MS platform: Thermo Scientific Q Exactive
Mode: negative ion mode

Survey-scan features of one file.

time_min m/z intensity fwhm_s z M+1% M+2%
2.87 130.066 2.1e5 5 - - -
2.87 301.005 1.9e5 5 - - -
2.87 421.154 1.8e5 4 - - -
2.87 385.178 1.3e5 6 1 18 -
2.87 151.040 1.3e5 17 - - -
2.87 136.026 1.3e5 8 - - -
2.87 448.174 1.2e5 4 - - -
2.87 255.010 1.0e5 5 - - -
2.87 467.102 7.3e4 3 - - -
2.87 209.067 7.1e4 5 - - -
2.87 355.168 6.7e4 4 - - -
2.87 423.152 5.5e4 4 - - -
2.87 453.222 4.6e4 5 - - -
2.87 121.004 4.3e4 201 - - -
2.88 218.046 3.6e5 6 1 10 -
2.88 107.050 8.2e4 9 - - -
2.88 99.926 6.3e4 13 - - -
2.88 108.021 6.3e4 6 - - -
2.88 213.015 6.2e4 6 - - -
2.88 199.134 5.7e4 3 - - -
2.88 110.025 5.1e4 15 - - -
2.88 183.066 4.8e4 4 - - -
2.88 155.071 4.5e4 11 - - -
2.88 187.054 4.0e4 5 - - -
2.89 118.918 5.5e4 15 - - -
2.89 112.999 4.5e4 4 - - -
2.89 95.010 4.5e4 12 - - -
2.89 119.035 4.4e4 9 - - -
2.89 174.954 4.1e4 10 - - -
2.91 150.009 1.0e5 6 - - -
2.91 119.025 5.2e4 9 - - -
2.92 154.014 3.4e5 19 1 8 -
2.92 129.092 2.5e5 8 - - -
2.92 157.040 7.9e4 4 - - -
2.93 182.046 3.2e5 29 - - -
2.93 405.286 8.4e4 6 - - -
2.93 327.181 4.0e4 8 - - -
2.94 431.337 1.6e5 7 1 28 -
2.94 336.898 9.4e4 12 - - -
2.94 138.056 6.5e4 22 - - -
2.94 84.009 4.8e4 6 - - -
2.94 120.987 4.8e4 6 - - -
2.94 467.313 4.4e4 5 - - -
2.94 195.033 4.1e4 4 - - -
2.95 301.060 9.6e4 5 - - -
2.95 223.037 6.6e4 5 - - -
2.95 494.333 4.9e4 6 - - -
2.96 395.244 7.9e4 5 - - -
2.96 155.082 7.4e4 8 - - -
2.96 242.038 6.9e4 7 - - -
2.96 439.283 4.2e4 7 - - -
2.96 189.067 4.0e4 7 - - -
2.97 128.071 6.1e4 8 - - -
2.97 90.010 4.5e4 59 - - -
2.98 217.062 1.4e5 6 1 11 -
2.98 194.906 1.1e5 19 - - -
2.98 181.035 7.0e4 6 - - -
2.98 100.004 5.0e4 7 - - -
2.99 114.936 1.4e5 5 - - -
2.99 466.301 7.1e4 6 1 26 -
2.99 139.015 5.2e4 30 - - -
2.99 330.861 4.9e4 14 - - -
2.99 485.230 4.1e4 4 - - -
3.00 171.102 7.3e4 23 - - -
3.01 514.283 8.1e4 6 1 24 -
3.01 122.024 5.4e4 27 - - -
3.01 380.032 4.1e4 6 - - -
3.02 115.076 3.0e5 35 1 7 -
3.02 146.061 1.2e5 6 1 11 -
3.02 139.007 4.7e4 5 - - -
3.03 219.106 6.5e4 6 - - -
3.03 345.087 6.2e4 8 - - -
3.04 311.150 9.0e4 6 1 15 -
3.04 209.045 5.5e4 6 - - -
3.05 251.013 7.5e4 19 - - -
3.06 885.548 4.4e5 4 1 48 13
3.06 248.080 5.8e4 10 2 32 -
3.08 206.082 6.1e4 6 - - -
3.09 762.508 2.4e5 4 1 44 -
3.09 790.539 2.1e5 4 1 48 14
3.09 738.507 2.0e5 5 1 43 7
3.09 764.524 1.2e5 4 1 46 -
3.09 183.041 6.5e4 6 - - -
3.09 339.145 4.1e4 6 - - -
3.10 134.894 2.4e5 5 - - -
3.10 158.124 1.5e5 3 1 9 -
3.10 84.020 1.1e5 6 - - -
3.11 98.025 1.8e5 15 - - -
3.11 136.891 8.3e4 4 - - -
3.12 242.176 9.6e4 5 - - -
3.12 166.051 6.6e4 8 - - -
3.12 742.539 5.8e4 4 1 46 -
3.12 714.507 5.8e4 4 1 42 -
3.12 181.077 5.6e4 4 - - -
3.12 108.045 5.1e4 7 - - -
3.13 157.998 1.4e5 9 - - -
3.13 149.024 1.1e5 8 - - -
3.13 136.040 9.1e4 11 - - -
3.13 71.013 5.5e4 21 - - -
3.13 120.056 4.9e4 6 - - -
3.13 117.056 4.0e4 9 - - -
3.14 87.045 3.7e5 35 1 6 -
3.14 868.606 2.7e5 6 1 59 15
3.14 172.040 2.3e5 5 1 9 -
3.14 137.024 1.9e5 5 - - -
3.14 93.034 1.7e5 6 - - -
3.14 92.025 1.2e5 6 - - -
3.14 864.575 9.6e4 5 1 48 -
3.14 167.020 9.4e4 6 - - -
3.14 81.046 9.2e4 4 - - -
3.14 818.554 8.7e4 5 1 51 27
3.14 866.555 7.2e4 5 1 43 -
3.14 250.981 6.5e4 9 - - -
3.14 167.061 6.0e4 4 - - -
3.14 894.585 5.4e4 5 1 54 -
3.15 870.585 2.1e5 5 1 48 15
3.15 840.575 2.1e5 5 1 48 13
3.15 149.001 2.0e5 4 - - -
3.15 85.029 1.9e5 10 - - -
3.15 842.555 1.5e5 5 1 62 19
3.15 816.575 1.4e5 5 1 46 -
3.15 91.022 1.3e5 6 - - -
3.15 406.167 1.1e5 9 1 28 -
3.15 844.607 9.0e4 6 1 51 -
3.15 242.103 8.8e4 7 - - -
3.15 235.181 7.4e4 5 - - -
3.15 241.073 7.4e4 6 - - -
3.15 239.032 7.4e4 4 - - -
3.15 892.606 7.1e4 6 1 54 -
3.15 170.082 6.4e4 4 - - -
3.15 846.586 5.8e4 6 1 51 -
3.15 222.052 4.8e4 4 - - -
3.16 224.165 2.1e5 6 1 12 -
3.16 96.977 1.4e5 31 - - -
3.16 186.077 5.3e4 6 - - -
3.16 157.050 4.1e4 33 - - -
3.17 190.037 6.8e4 11 - - -
3.17 111.020 4.9e4 23 - - -
3.18 94.951 6.9e4 8 - - -
3.18 221.030 5.8e4 25 - - -
3.19 95.980 2.1e5 42 - - -
3.19 278.000 2.0e5 13 - - -
3.19 194.906 1.2e5 22 - - -
3.19 320.047 6.0e4 15 - - -
3.20 123.902 1.8e5 13 - - -
3.20 166.983 1.5e5 20 - - -
3.20 125.899 5.7e4 12 - - -
3.21 105.989 2.7e5 23 - - -
3.21 135.031 7.8e4 18 - - -
3.21 125.900 7.6e4 13 - - -
3.22 99.006 2.5e5 18 - - -
3.22 116.071 1.1e5 28 - - -
3.22 100.985 5.8e4 30 - - -
3.22 236.953 5.6e4 22 - - -
3.24 134.047 2.1e5 27 - - -
3.24 156.991 7.0e4 19 - - -
3.24 94.951 4.4e4 6 - - -
3.25 196.994 3.8e5 25 - - -
3.25 146.966 1.9e5 10 - - -
3.25 173.957 1.3e5 20 - - -
3.25 232.924 1.1e5 19 - - -
3.25 181.009 1.1e5 13 - - -
3.25 155.947 6.2e4 19 - - -
3.25 204.970 5.6e4 11 - - -
3.25 186.973 5.2e4 20 - - -
3.25 162.960 4.4e4 12 - - -
3.25 178.983 4.2e4 18 - - -
3.26 313.931 1.3e5 15 - - -
3.26 174.954 8.6e4 19 - - -
3.26 113.022 6.6e4 13 - - -
3.26 194.939 6.6e4 22 - - -
3.27 232.979 1.3e5 18 - - -
3.27 146.908 1.0e5 29 - - -
3.27 163.896 8.0e4 12 - - -
3.27 135.045 7.9e4 4 - - -
3.27 254.961 6.6e4 15 - - -
3.27 119.035 5.4e4 23 - - -
3.28 157.998 1.1e5 5 - - -
3.28 106.041 5.0e4 16 - - -
3.29 158.125 1.7e5 3 - - -
3.29 95.010 6.5e4 11 - - -
3.30 108.996 3.3e5 26 - - -
3.30 165.894 7.5e4 13 - - -
3.30 171.847 5.7e4 17 - - -
3.30 147.946 4.9e4 22 - - -
3.31 142.917 4.5e5 23 - - -
3.31 169.849 2.0e5 16 - - -
3.31 305.024 4.1e4 11 - - -
3.32 224.763 7.2e4 13 - - -
3.32 182.825 6.3e4 12 - - -
3.33 294.931 1.7e5 18 - - -
3.33 296.929 1.6e5 20 - - -
3.33 167.851 1.4e5 15 - - -
3.33 222.765 8.5e4 14 - - -
3.33 72.009 6.4e4 34 - - -
3.33 80.893 5.5e4 10 - - -
3.33 148.906 5.0e4 18 - - -
3.34 140.919 4.3e5 23 - - -
3.34 116.934 3.1e5 27 - - -
3.34 330.861 1.7e5 15 1 15 108
3.34 188.035 1.0e5 30 - - -
3.34 220.767 4.6e4 14 - - -
3.34 338.976 4.1e4 18 - - -
3.35 303.681 5.7e4 11 - - -
3.35 310.902 4.7e4 19 - - -
3.36 158.125 3.0e5 2 - - -
3.36 135.045 8.9e4 8 - - -
3.36 169.017 7.0e4 28 - - -
3.36 301.683 5.0e4 11 - - -
3.37 253.883 5.1e4 18 - - -
3.38 157.998 2.3e5 4 - - -
3.38 95.010 6.5e4 20 - - -
3.38 80.940 5.3e4 14 - - -
3.38 78.941 4.6e4 14 - - -
3.38 96.985 4.0e4 25 - - -
3.39 255.881 5.5e4 17 - - -
3.40 158.124 4.2e5 8 - - -
3.40 91.055 4.5e4 16 - - -
3.41 71.013 5.5e4 12 - - -
3.43 115.003 4.0e4 24 - - -
3.44 158.125 3.9e5 4 - - -
3.44 157.053 1.1e5 8 - - -
3.44 135.045 9.0e4 4 - - -
3.44 159.001 5.5e4 5 - - -
3.44 165.040 5.3e4 3 - - -
3.45 303.233 4.1e4 17 - - -
3.46 191.090 4.0e4 16 - - -
3.49 190.087 3.1e5 18 - - -
3.50 159.129 6.2e4 4 - - -
3.50 95.010 4.7e4 4 - - -
3.51 132.045 1.4e5 33 - - -
3.51 135.045 9.0e4 3 - - -
3.51 106.041 6.1e4 7 - - -
3.52 156.065 9.6e4 30 - - -
3.52 158.038 4.6e4 17 - - -
3.52 71.013 4.3e4 4 - - -
3.53 130.059 2.3e5 3 - - -
3.53 96.977 1.3e5 18 - - -
3.53 169.040 8.6e4 34 - - -
3.55 81.045 9.8e4 25 - - -
3.55 129.008 5.5e4 11 - - -
3.57 144.100 1.8e5 14 - - -
3.57 146.052 6.3e4 26 - - -
3.57 129.102 5.7e4 20 - - -
3.57 241.073 5.4e4 14 - - -
3.58 159.001 8.4e4 4 - - -
3.60 157.999 8.0e4 4 - - -
3.60 158.038 6.4e4 11 - - -
3.60 311.295 5.5e4 19 - - -
3.61 157.053 1.6e5 13 - - -
3.62 156.045 8.5e4 25 - - -
3.62 169.077 6.8e4 23 - - -
3.63 159.058 2.9e5 21 1 11 -
3.63 447.134 1.2e5 14 1 22 -
3.63 309.170 6.2e4 14 - - -
3.63 221.082 6.1e4 15 - - -
3.63 129.009 5.7e4 8 - - -
3.63 145.042 5.4e4 25 - - -
3.63 94.951 5.2e4 14 - - -
3.64 176.071 2.5e5 30 - - -
3.64 248.997 8.9e4 13 - - -
3.64 361.064 7.0e4 16 - - -
3.65 130.059 2.8e5 2 1 11 -
3.66 131.069 1.6e5 26 - - -
3.66 92.050 1.3e5 5 - - -
3.66 166.051 6.9e4 19 - - -
3.66 157.077 4.5e4 23 - - -
3.67 211.036 1.8e5 22 - - -
3.67 146.061 1.1e5 19 - - -
3.67 442.332 8.4e4 13 - - -
3.67 218.082 7.2e4 21 - - -
3.67 188.905 5.7e4 57 - - -
3.67 158.084 5.6e4 6 - - -
3.68 281.248 2.4e5 20 1 20 -
3.68 120.045 9.0e4 18 - - -
3.68 283.415 6.8e4 14 1 21 -
3.68 215.082 5.3e4 28 - - -
3.69 130.059 2.3e5 6 - - -
3.69 96.960 1.6e5 2 - - -
3.70 165.038 4.3e4 14 - - -
3.71 225.139 5.1e4 25 - - -
3.72 92.050 1.7e5 10 - - -
3.73 164.035 4.4e5 14 - - -
3.75 96.960 1.5e5 2 - - -
3.76 144.101 1.4e5 4 - - -
3.76 279.233 1.1e5 20 - - -
3.76 414.301 1.1e5 20 1 36 -
3.77 143.990 1.4e5 4 1 10 -
3.79 96.960 1.1e5 2 - - -
3.81 255.362 1.3e5 15 - - -
3.81 315.254 5.4e4 21 - - -
3.82 264.008 1.8e5 17 - - -
3.82 269.248 9.6e4 22 - - -
3.83 255.102 1.3e5 8 1 18 -
3.83 143.990 1.2e5 9 - - -
3.83 157.053 9.0e4 11 - - -
3.83 283.111 4.8e4 8 - - -
3.84 158.125 3.1e5 7 - - -
3.84 144.101 8.2e4 4 - - -
3.84 181.941 4.9e4 12 - - -
3.86 96.960 1.3e5 2 - - -
3.86 295.183 4.3e4 5 - - -
3.88 158.124 4.2e5 12 - - -
3.89 158.123 2.1e5 6 - - -
3.90 273.034 5.5e4 23 - - -
3.91 356.171 1.9e5 33 1 18 -
3.91 165.040 7.0e4 31 - - -
3.91 220.147 6.8e4 36 1 15 -
3.91 295.183 5.3e4 9 - - -
3.92 255.364 1.2e5 9 - - -
3.92 255.104 9.1e4 7 - - -
3.93 157.998 2.5e5 4 - - -
3.95 257.240 1.7e5 5 - - -
3.98 165.040 7.5e4 4 - - -
4.01 96.960 2.6e5 3 - - -
4.04 157.053 5.5e4 17 - - -
4.06 249.052 4.0e5 21 - - -
4.06 181.077 3.8e5 11 1 12 -
4.06 157.998 2.8e5 8 - - -
4.06 241.217 2.0e5 23 1 11 -
4.06 276.931 9.3e4 48 - - -
4.06 336.898 8.7e4 55 - - -
4.06 300.968 7.4e4 18 - - -
4.06 191.107 7.4e4 55 - - -
4.06 205.159 6.2e4 44 - - -
4.06 200.119 5.2e4 162 - - -
4.06 149.969 4.7e4 18 - - -
4.06 226.995 4.3e4 15 - - -
4.06 136.026 4.2e4 26 - - -
4.09 179.035 3.3e5 23 - - -
4.09 112.985 1.5e5 122 - - -
4.09 221.104 1.3e5 57 - - -
4.09 105.979 1.2e5 19 - - -
4.09 107.050 1.1e5 22 - - -
4.09 98.949 8.0e4 37 - - -
4.09 186.077 4.6e4 26 - - -
4.09 253.123 4.4e4 14 - - -
4.11 257.925 4.1e4 50 - - -
4.14 219.077 4.4e5 13 1 11 -
4.14 258.921 1.6e5 51 - - -
4.14 161.108 5.0e4 67 - - -
4.14 282.073 4.9e4 13 - - -
4.16 146.966 2.4e5 15 - - -
4.16 183.066 2.1e5 28 - - -
4.16 157.998 2.0e5 19 - - -
4.16 165.040 1.6e5 16 - - -
4.16 198.954 1.3e5 15 - - -
4.16 213.186 1.3e5 17 - - -
4.16 401.088 1.0e5 9 - - -
4.16 223.028 1.0e5 19 - - -
4.16 187.107 7.2e4 168 - - -
4.16 105.046 7.1e4 119 - - -
4.16 339.927 6.5e4 15 - - -
4.16 222.990 6.2e4 14 - - -
4.16 365.117 6.0e4 13 - - -
4.16 250.055 5.4e4 20 - - -
4.16 214.108 4.7e4 12 - - -
4.16 244.137 4.4e4 10 - - -
4.19 132.082 3.5e5 12 1 10 -
4.19 176.071 2.6e5 14 1 10 -
4.19 239.059 1.9e5 19 - - -
4.19 512.268 1.1e5 12 1 25 -
4.19 313.078 6.3e4 15 - - -
4.19 301.119 6.2e4 14 - - -
4.19 235.121 5.9e4 19 - - -
4.19 153.067 5.8e4 16 - - -
4.19 167.018 5.7e4 10 - - -
4.19 215.119 4.8e4 13 - - -
4.21 167.061 3.5e5 10 1 12 -
4.21 203.082 3.4e5 12 1 11 -
4.21 297.243 3.3e5 12 1 19 -
4.21 130.059 1.9e5 20 - - -
4.21 147.012 1.3e5 19 - - -
4.21 331.267 7.5e4 12 - - -
4.21 291.114 6.6e4 9 - - -
4.21 352.213 6.6e4 19 - - -
4.21 328.109 6.1e4 10 - - -
4.21 173.957 5.1e4 13 - - -
4.21 78.986 4.7e4 16 - - -
4.23 185.154 2.9e5 9 - - -
4.23 236.105 2.7e5 35 - - -
4.23 116.928 2.1e5 58 - - -
4.23 221.154 2.0e5 35 1 15 -
4.23 135.945 1.9e5 16 - - -
4.23 181.017 1.8e5 19 - - -
4.23 187.051 1.8e5 14 - - -
4.23 151.040 1.6e5 24 - - -
4.23 249.088 1.2e5 9 - - -
4.23 196.025 1.1e5 19 - - -
4.23 152.046 1.1e5 11 - - -
4.23 137.986 1.1e5 21 - - -
4.23 391.288 1.0e5 16 - - -
4.23 205.062 9.8e4 10 - - -
4.23 287.104 9.1e4 7 - - -
4.23 166.014 6.6e4 29 - - -
4.23 209.067 5.5e4 11 - - -
4.23 241.066 4.1e4 9 - - -
4.26 80.917 3.9e5 19 - - -
4.26 78.919 3.4e5 19 - - -
4.26 118.030 1.9e5 38 - - -
